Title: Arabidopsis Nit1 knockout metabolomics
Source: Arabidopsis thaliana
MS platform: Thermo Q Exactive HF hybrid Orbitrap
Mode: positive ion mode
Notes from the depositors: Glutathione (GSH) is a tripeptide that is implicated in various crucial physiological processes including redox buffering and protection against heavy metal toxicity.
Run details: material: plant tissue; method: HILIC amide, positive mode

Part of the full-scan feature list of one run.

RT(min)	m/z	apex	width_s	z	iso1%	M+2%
3.03	214.101	6.0e5	4	-	-	-
3.04	69.137	5.3e5	2	-	-	-
3.05	370.096	2.6e6	4	1	18	-
3.05	95.086	2.0e6	2	-	-	-
3.05	343.089	1.7e6	14	-	-	-
3.05	141.041	1.5e6	7	-	-	-
3.05	296.171	6.1e5	9	-	-	-
3.08	135.117	3.7e6	5	1	13	-
3.08	118.123	2.0e6	2	-	-	-
3.08	130.065	1.2e6	5	-	-	-
3.08	195.066	1.1e6	5	-	-	-
3.08	563.225	8.3e5	2	-	-	-
3.08	145.052	7.9e5	2	-	-	-
3.08	563.297	7.3e5	2	-	-	-
3.08	192.070	6.0e5	4	-	-	-
3.08	117.057	5.3e5	2	-	-	-
3.08	147.117	5.3e5	3	-	-	-
3.08	336.108	5.0e5	6	-	-	-
3.08	95.086	4.5e6	6	1	10	-
3.08	149.096	3.5e6	6	1	9	-
3.08	163.112	3.0e6	5	1	12	6
3.08	161.133	2.9e6	7	1	12	-
3.08	189.128	2.7e6	4	1	16	-
3.08	124.087	2.2e6	3	-	-	-
3.08	343.133	2.2e6	5	1	14	-
3.08	123.081	1.6e6	4	-	-	-
3.08	425.158	1.5e6	6	1	25	-
3.08	432.260	1.3e6	6	1	24	-
3.08	179.143	1.3e6	7	-	-	-
3.08	119.086	1.2e6	8	-	-	-
3.08	163.087	9.2e5	3	-	-	-
3.08	165.128	8.3e5	7	-	-	-
3.08	151.076	7.3e5	3	-	-	-
3.08	107.086	7.2e5	4	-	-	-
3.08	199.060	5.4e5	4	-	-	-
3.08	120.066	5.2e5	6	-	-	-
3.10	112.157	6.7e5	2	-	-	-
3.11	92.037	8.9e5	7	-	-	-
3.11	359.131	2.2e6	6	1	16	-
3.11	108.132	1.4e6	3	-	-	-
3.11	445.255	1.1e6	6	-	-	-
3.11	104.399	7.2e5	3	-	-	-
3.11	103.815	7.1e5	2	-	-	-
3.11	409.184	5.2e5	2	-	-	-
3.12	232.120	1.4e6	4	-	-	-
3.12	214.102	7.2e5	4	-	-	-
3.13	343.108	3.3e6	6	-	-	-
3.13	180.051	7.1e5	7	-	-	-
3.13	124.087	2.3e6	3	-	-	-
3.13	104.104	2.0e6	1	-	-	-
3.13	192.160	7.8e5	3	-	-	-
3.13	233.112	5.6e5	8	-	-	-
3.15	74.097	9.3e5	3	-	-	-
3.16	350.094	2.1e6	4	-	-	-
3.16	344.100	1.9e6	7	1	16	-
3.16	351.102	1.6e6	7	1	19	-
3.16	102.103	1.5e6	2	-	-	-
3.16	222.043	9.8e5	11	-	-	-
3.16	176.038	9.0e5	23	-	-	-
3.16	133.080	8.1e5	3	-	-	-
3.16	373.129	7.1e5	7	1	27	-
3.16	123.941	7.1e5	12	-	-	-
3.16	97.076	6.2e5	3	-	-	-
3.16	170.081	5.1e5	8	-	-	-
3.16	188.041	5.1e5	2	-	-	-
3.18	120.084	2.5e6	2	-	-	-
3.19	210.097	7.0e5	5	-	-	-
3.20	175.060	3.3e6	5	-	-	-
3.20	241.144	1.2e6	6	-	-	-
3.20	133.076	1.1e6	3	-	-	-
3.20	223.133	9.9e5	7	1	13	-
3.21	268.264	2.2e6	3	1	17	-
3.25	84.045	1.2e6	25	-	-	-
3.25	219.125	5.9e5	2	-	-	-
3.26	100.112	3.5e6	2	1	6	-
3.26	83.061	1.2e6	10	-	-	-
3.28	69.045	8.7e5	1	-	-	-
3.28	196.097	8.2e5	3	1	13	-
3.29	418.208	1.3e6	5	-	-	-
3.29	174.103	5.0e5	3	-	-	-
3.29	129.102	4.6e6	9	1	8	-
3.29	369.119	4.2e6	6	1	20	3
3.29	282.155	2.8e6	9	1	10	-
3.29	151.043	2.7e6	3	1	7	4
3.29	286.275	2.2e6	2	-	-	-
3.29	289.056	1.8e6	5	-	-	-
3.29	202.108	1.7e6	6	-	-	-
3.29	84.045	1.3e6	3	-	-	-
3.29	103.076	1.1e6	8	-	-	-
3.29	366.213	6.9e5	7	1	24	-
3.29	184.097	5.7e5	4	-	-	-
3.29	207.076	5.3e5	8	-	-	-
3.29	268.264	5.2e5	2	-	-	-
3.30	69.045	4.7e6	2	-	-	-
3.32	69.045	4.1e6	2	-	-	-
3.32	214.102	8.2e5	13	-	-	-
3.32	220.106	7.3e5	6	-	-	-
3.32	90.055	6.4e5	4	-	-	-
3.32	221.116	6.0e5	5	-	-	-
3.33	69.045	1.6e6	1	-	-	-
3.34	77.039	6.2e5	11	-	-	-
3.36	150.059	3.5e6	6	1	6	6
3.36	133.032	2.9e6	9	-	-	-
3.36	347.061	2.4e6	6	1	16	-
3.36	409.111	2.4e6	8	1	21	-
3.36	147.044	2.2e6	7	-	-	-
3.36	119.049	1.5e6	6	-	-	-
3.36	91.054	1.3e6	7	-	-	-
3.36	139.076	7.5e5	5	-	-	-
3.36	97.029	5.9e5	8	-	-	-
3.37	175.039	3.3e6	7	1	10	-
3.37	795.232	7.1e5	6	-	-	-
3.37	192.042	6.1e5	6	-	-	-
3.38	386.121	3.9e6	7	-	-	-
3.38	432.187	3.2e6	8	1	21	-
3.38	86.060	1.5e6	5	-	-	-
3.38	180.087	6.6e5	11	-	-	-
3.39	128.082	2.3e6	2	-	-	-
3.39	225.089	1.6e6	8	-	-	-
3.39	184.145	6.1e5	6	-	-	-
3.40	225.086	1.3e6	7	-	-	-
3.40	207.077	7.8e5	5	-	-	-
3.41	148.061	1.7e6	7	1	5	-
3.41	174.076	1.0e6	8	-	-	-
3.41	209.154	6.8e5	14	-	-	-
3.41	225.059	6.1e5	7	-	-	-
3.41	225.014	5.1e5	4	-	-	-
3.41	388.205	1.5e6	8	-	-	-
3.41	119.086	8.7e5	7	-	-	-
3.42	118.065	2.2e6	14	-	-	-
3.43	95.086	3.1e6	7	1	6	-
3.43	135.117	2.4e6	7	1	11	-
3.43	149.096	2.3e6	8	-	-	-
3.43	161.133	1.9e6	7	1	14	-
3.43	163.112	1.8e6	8	1	14	-
3.43	123.081	1.2e6	7	-	-	-
3.43	432.259	9.6e5	7	1	23	-
3.43	179.143	8.1e5	8	1	10	-
3.43	164.092	7.6e5	5	-	-	-
3.43	508.154	7.0e5	7	1	29	-
3.43	113.060	6.9e5	7	-	-	-
3.44	225.149	3.9e6	12	1	17	-
3.44	84.045	1.6e6	9	-	-	-
3.44	445.255	1.5e6	7	1	25	-
3.44	425.158	1.2e6	8	-	-	-
3.44	224.893	6.3e5	9	-	-	-
3.45	104.071	2.1e6	2	-	-	-
3.47	189.128	2.5e6	11	-	-	-
3.47	359.131	2.0e6	6	1	14	-
3.47	118.065	2.0e6	3	-	-	-
3.47	240.866	1.4e6	9	-	-	-
3.47	189.114	1.2e6	3	-	-	-
3.47	405.232	1.1e6	13	-	-	-
3.47	508.218	8.3e5	7	1	26	-
3.47	325.844	7.8e5	9	-	-	-
3.47	180.051	6.8e5	7	-	-	-
3.47	195.065	5.2e5	10	-	-	-
3.48	268.139	1.4e6	10	-	-	-
3.48	321.145	6.7e5	10	-	-	-
3.48	214.101	5.3e5	6	-	-	-
3.49	147.077	9.7e5	5	-	-	-
3.49	344.134	5.7e5	6	1	18	-
3.51	214.102	5.2e5	6	-	-	-
3.53	139.915	3.1e6	9	-	-	-
3.53	118.065	2.0e6	3	-	-	-
3.53	156.113	3.3e6	6	1	7	-
3.53	538.229	3.1e6	6	1	31	7
3.53	84.045	1.6e6	6	1	5	-
3.53	175.076	6.8e5	6	-	-	-
3.53	147.065	6.5e5	7	-	-	-
3.54	131.053	2.3e6	2	-	-	-
3.54	160.076	1.0e6	2	-	-	-
3.54	120.045	7.9e5	4	-	-	-
3.54	103.058	6.0e5	2	-	-	-
3.54	296.098	5.7e5	8	-	-	-
3.54	123.117	5.6e5	6	-	-	-
3.54	137.060	5.2e5	9	-	-	-
3.55	571.473	4.3e6	2	1	42	-
3.55	573.489	2.0e6	1	1	37	-
3.55	324.111	1.8e6	1	-	-	-
3.55	575.504	1.4e6	1	1	36	-
3.55	241.144	1.0e6	7	1	14	-
3.55	743.487	9.6e5	2	1	42	-
3.55	764.544	8.3e5	2	1	48	-
3.55	114.055	6.0e5	2	-	-	-
3.55	577.520	5.9e5	2	-	-	-
3.55	227.128	5.2e5	2	-	-	-
3.55	153.127	5.0e5	2	-	-	-
3.56	834.540	3.9e6	2	1	45	20
3.56	760.513	3.6e6	2	1	45	-
3.56	282.155	2.4e6	4	1	12	-
3.56	762.528	1.5e6	2	1	38	-
3.56	378.176	1.3e6	4	1	17	-
3.56	856.524	1.1e6	2	-	-	-
3.56	274.092	8.8e5	15	1	14	-
3.56	155.143	8.1e5	21	-	-	-
3.56	598.250	7.3e5	4	1	27	-
3.56	103.075	6.1e5	7	-	-	-
3.56	305.150	5.2e5	13	1	22	-
3.56	170.118	4.0e6	22	-	-	-
3.56	782.569	3.6e6	9	1	49	23
3.56	759.573	1.1e6	26	1	35	14
3.56	478.144	7.3e5	7	1	22	-
3.56	333.191	5.4e5	7	1	14	-
3.57	88.076	3.2e6	8	-	-	-
3.59	163.133	2.1e6	99	-	-	-
3.60	104.107	5.4e5	2	-	-	-
3.61	146.064	3.8e6	5	-	-	-
3.62	102.128	9.6e5	2	-	-	-
3.64	61.040	1.2e6	5	-	-	-
3.64	84.045	1.1e6	6	-	-	-
3.67	146.064	3.8e6	9	-	-	-
3.67	162.055	1.9e6	7	1	10	-
3.67	130.159	1.4e6	8	-	-	-
3.69	778.539	2.6e6	23	1	52	-
3.69	758.570	2.2e6	28	-	-	-
3.70	163.133	2.1e6	8	-	-	-
3.70	118.065	1.9e6	8	-	-	-
3.70	214.085	1.2e6	4	-	-	-
3.70	214.080	8.5e5	12	-	-	-
3.71	158.027	3.6e6	8	-	-	-
3.71	84.045	1.0e6	4	-	-	-
3.75	154.050	1.1e6	24	-	-	-
3.76	84.045	1.0e6	8	-	-	-
3.76	106.050	5.8e5	18	-	-	-
3.76	343.118	5.4e5	11	-	-	-
3.79	233.059	7.4e5	9	-	-	-
3.79	373.129	5.3e5	11	-	-	-
3.79	160.076	1.1e6	16	-	-	-
3.80	163.133	2.0e6	2	-	-	-
3.80	106.050	5.1e5	5	-	-	-
3.81	61.040	1.2e6	10	-	-	-
3.83	88.076	3.4e6	16	-	-	-
3.83	199.097	7.4e5	13	1	11	-
3.83	361.150	7.1e5	13	-	-	-
3.83	338.064	5.1e5	9	1	13	-
3.84	158.027	3.8e6	4	-	-	-
3.87	230.103	1.0e6	6	-	-	-
3.88	144.982	3.0e6	17	-	-	-
3.88	470.145	1.4e6	15	1	27	-
3.88	282.155	1.2e6	9	1	15	-
3.88	389.158	1.0e6	14	1	22	-
3.88	425.158	9.8e5	15	1	21	-
3.88	171.138	9.4e5	22	1	16	-
3.88	500.156	8.8e5	13	-	-	-
3.88	303.084	7.7e5	9	1	20	11
3.88	130.065	6.5e5	14	-	-	-
3.88	368.228	6.4e5	21	1	19	-
3.88	85.065	5.8e5	9	-	-	-
3.88	373.184	5.2e5	14	1	18	-
3.89	92.037	1.2e6	6	-	-	-
3.92	214.080	7.4e5	21	-	-	-
3.93	146.064	3.6e6	6	-	-	-
3.93	756.555	3.1e6	23	1	44	-
3.93	130.159	1.7e6	21	-	-	-
3.93	106.050	5.9e5	19	-	-	-
3.97	158.027	3.9e6	8	-	-	-
4.02	130.050	1.8e6	8	-	-	-
4.02	118.065	1.8e6	4	-	-	-
4.04	343.089	4.2e6	12	1	12	-
4.04	130.159	1.7e6	2	-	-	-
4.05	312.166	6.2e5	16	1	15	-
4.06	163.133	2.2e6	29	-	-	-
4.06	162.055	1.3e6	9	1	11	-
4.06	61.040	1.1e6	7	-	-	-
4.07	158.027	3.5e6	4	-	-	-
4.10	214.102	6.0e5	12	-	-	-
4.11	61.040	1.2e6	3	-	-	-
4.11	84.045	8.2e5	9	-	-	-
4.11	135.102	6.9e5	6	-	-	-
4.11	156.113	1.2e6	11	-	-	-
4.12	146.064	3.1e6	13	-	-	-
4.12	335.111	1.1e6	6	1	11	-
4.12	406.208	9.9e5	21	-	-	-
4.12	427.137	9.7e5	6	1	20	7
4.12	720.555	8.2e5	18	1	53	13
4.12	319.137	7.8e5	7	-	-	-
4.13	92.037	1.2e6	3	-	-	-
4.15	314.181	4.5e6	10	1	13	-
4.15	188.128	3.2e6	66	-	-	-
4.15	61.040	1.1e6	3	-	-	-
4.15	142.123	7.9e5	65	-	-	-
4.15	195.123	7.2e5	73	-	-	-
4.15	225.087	6.2e5	6	1	17	-
4.15	274.075	5.4e5	10	-	-	-
4.16	122.097	5.3e5	30	-	-	-
4.19	88.076	3.4e6	26	-	-	-
4.19	270.119	9.0e5	7	1	10	-
4.21	327.012	2.6e6	7	1	13	5
4.21	291.048	8.5e5	6	-	-	-
4.22	411.106	8.4e5	7	1	23	-
4.22	409.184	8.1e5	7	1	21	-
4.22	311.038	7.3e5	8	1	12	-
4.22	381.095	6.7e5	11	-	-	-
4.22	275.074	6.7e5	4	-	-	-
4.23	184.064	1.2e6	6	1	5	-
4.24	399.151	1.8e6	6	1	17	8
4.24	339.085	1.5e6	5	1	13	8
4.24	401.121	1.5e6	7	-	-	-
4.24	385.147	1.2e6	7	1	19	-
4.24	257.042	7.5e5	6	1	12	8
4.24	226.084	5.9e5	6	-	-	-
4.24	147.077	5.9e5	11	-	-	-
4.24	210.110	5.4e5	6	-	-	-
4.24	106.050	5.1e5	9	-	-	-
4.26	230.991	2.3e6	4	1	6	7
4.26	130.050	1.7e6	8	-	-	-
4.26	214.099	5.1e5	11	-	-	-
4.26	210.061	2.5e6	5	1	7	-
4.27	380.192	1.5e6	10	1	20	-
4.27	134.081	6.9e5	9	-	-	-
4.28	236.113	1.1e6	7	1	12	-
4.28	284.062	8.1e5	7	1	8	-
4.28	301.140	6.6e5	5	1	20	-
4.28	115.076	5.9e5	7	-	-	-
4.29	318.155	2.2e6	13	1	17	3
4.29	160.076	8.6e5	9	1	11	-
4.30	130.050	1.8e6	3	-	-	-
4.30	116.071	5.9e5	12	-	-	-
4.30	191.103	6.8e5	5	-	-	-
4.30	243.123	6.3e5	4	-	-	-
4.30	225.112	5.7e5	5	-	-	-
4.31	782.569	3.7e6	5	1	51	24
4.31	163.076	5.3e5	8	1	12	-
4.32	118.065	1.9e6	14	-	-	-
4.32	834.541	1.4e6	4	1	47	20
4.32	360.166	1.2e6	7	1	19	-
4.34	758.570	2.8e6	5	1	51	16
4.34	404.228	1.3e6	10	-	-	-
4.34	800.508	9.7e5	7	1	49	19
4.35	291.174	3.8e6	7	1	15	4
4.35	778.539	2.8e6	4	1	49	-
4.35	130.050	1.6e6	3	-	-	-
4.35	390.176	1.1e6	14	1	25	-
4.37	118.065	1.7e6	3	-	-	-
4.37	193.086	7.2e5	15	-	-	-
4.37	89.060	6.3e5	6	-	-	-
4.37	104.107	5.2e5	18	-	-	-
4.38	756.554	3.1e6	5	1	45	-
4.38	268.139	2.8e6	6	1	14	-
4.38	273.095	7.8e5	5	1	11	-
4.38	380.104	5.0e5	5	-	-	-
4.39	289.069	1.1e6	5	1	12	6
4.39	503.322	1.0e6	6	-	-	-
4.39	543.315	7.1e5	9	1	34	-
4.41	798.493	8.5e5	5	1	52	-
4.41	321.145	6.0e5	5	1	23	-
4.42	144.982	3.4e6	20	-	-	-
4.42	156.113	1.8e6	17	-	-	-
4.42	130.050	1.6e6	8	-	-	-
4.43	61.040	1.1e6	6	-	-	-
4.45	399.151	2.9e6	5	1	20	7
4.45	559.289	9.0e5	12	-	-	-
4.46	291.236	3.8e6	8	1	16	-
4.46	257.113	6.6e5	6	1	12	-
4.46	122.097	6.1e5	37	-	-	-
4.48	158.027	4.3e6	14	-	-	-
4.48	88.076	3.5e6	7	-	-	-
4.48	144.982	3.4e6	2	-	-	-
4.48	144.066	2.4e6	2	-	-	-
4.48	219.102	1.3e6	5	1	14	-
4.48	126.055	9.7e5	2	-	-	-
4.49	540.245	3.6e6	5	1	31	6
4.49	561.174	6.2e5	5	1	33	-
4.49	323.259	5.3e5	9	1	25	-
4.51	144.066	2.7e6	3	1	7	-
4.51	126.055	1.2e6	3	1	8	-
4.51	74.097	9.9e5	7	1	3	-
4.52	156.113	1.8e6	2	-	-	-
4.53	214.102	5.7e5	5	-	-	-
4.54	61.040	1.2e6	6	-	-	-
4.55	144.982	3.5e6	16	-	-	-
4.55	130.050	1.5e6	4	-	-	-
4.55	92.037	1.0e6	2	-	-	-
4.57	166.073	9.4e5	6	1	9	-
4.59	130.159	3.4e6	42	-	-	-
4.59	61.040	1.3e6	10	-	-	-
4.59	296.134	2.2e6	5	1	12	3
4.59	317.064	2.2e6	6	1	12	9
4.59	674.440	9.5e5	5	1	38	-
4.59	301.090	5.4e5	6	-	-	-
4.60	104.107	1.7e6	9	-	-	-
4.60	371.218	1.3e6	5	-	-	-
4.60	150.078	5.2e5	8	-	-	-
4.62	77.039	5.4e5	53	-	-	-
4.62	163.133	2.2e6	21	-	-	-
4.62	284.171	7.8e5	8	-	-	-
4.62	214.080	6.4e5	23	-	-	-
4.63	162.055	9.4e5	10	-	-	-
4.63	267.144	9.2e5	7	1	12	-
4.63	672.424	8.2e5	5	1	36	-
4.63	214.102	6.7e5	8	-	-	-
4.64	305.100	2.4e6	4	-	-	-
4.64	409.174	8.0e5	5	1	22	-
4.64	371.327	6.1e5	3	1	20	-
4.64	393.200	5.8e5	5	1	19	-
4.64	362.064	4.9e5	5	1	18	-
4.65	438.062	4.6e6	6	1	20	10
4.65	289.126	2.5e6	3	1	13	-
4.66	422.088	2.4e6	6	1	23	4
